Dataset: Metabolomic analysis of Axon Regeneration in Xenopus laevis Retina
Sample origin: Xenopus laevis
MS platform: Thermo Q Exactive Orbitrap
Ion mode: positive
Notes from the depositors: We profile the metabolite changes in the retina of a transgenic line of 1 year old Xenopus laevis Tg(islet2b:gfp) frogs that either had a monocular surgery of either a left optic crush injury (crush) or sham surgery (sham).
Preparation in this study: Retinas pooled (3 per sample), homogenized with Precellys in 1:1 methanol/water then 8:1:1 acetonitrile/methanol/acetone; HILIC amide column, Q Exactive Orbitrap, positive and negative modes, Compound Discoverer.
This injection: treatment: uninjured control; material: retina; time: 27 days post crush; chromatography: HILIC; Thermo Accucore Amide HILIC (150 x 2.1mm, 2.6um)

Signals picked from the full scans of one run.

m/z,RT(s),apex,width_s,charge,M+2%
449.3480,74,3.2e5,4,-,-
188.1643,74,3.1e5,4,-,-
722.5036,74,3.1e5,4,-,-
445.2918,74,3.0e5,4,-,-
193.1810,74,3.0e5,4,-,-
703.3785,74,3.0e5,4,-,-
651.4068,74,2.9e5,3,1,-
111.0919,74,2.9e5,5,-,-
302.2837,74,2.9e5,5,-,-
867.5240,74,2.8e5,3,1,-
417.2604,74,2.8e5,3,-,-
172.1693,74,2.8e5,3,-,-
405.0525,74,2.7e5,3,-,-
634.4508,74,2.7e5,4,-,-
202.1799,74,2.7e5,4,-,-
81.9884,74,2.7e5,7,-,-
452.3938,74,2.7e5,5,-,-
465.2603,74,2.7e5,3,-,-
752.5143,74,2.7e5,4,-,-
258.2786,74,2.6e5,3,-,-
358.2427,74,2.6e5,7,-,-
386.2739,74,2.6e5,5,-,-
251.1849,74,2.6e5,4,-,-
663.4639,74,2.6e5,4,-,-
678.4772,74,2.6e5,5,-,-
422.3832,74,2.6e5,4,-,-
314.2166,74,2.5e5,4,-,-
106.0653,74,2.5e5,6,-,-
713.4436,74,2.5e5,5,-,-
356.3152,74,2.5e5,7,-,-
434.2659,74,2.5e5,5,-,-
206.0786,74,2.5e5,3,-,-
136.1120,74,2.5e5,7,-,-
158.1537,74,2.5e5,4,-,-
679.4587,74,2.5e5,7,-,-
270.3149,74,2.5e5,7,-,-
228.2318,74,2.4e5,6,-,-
275.1460,74,2.4e5,5,-,-
312.3618,74,2.4e5,5,-,-
370.3673,74,2.4e5,5,-,-
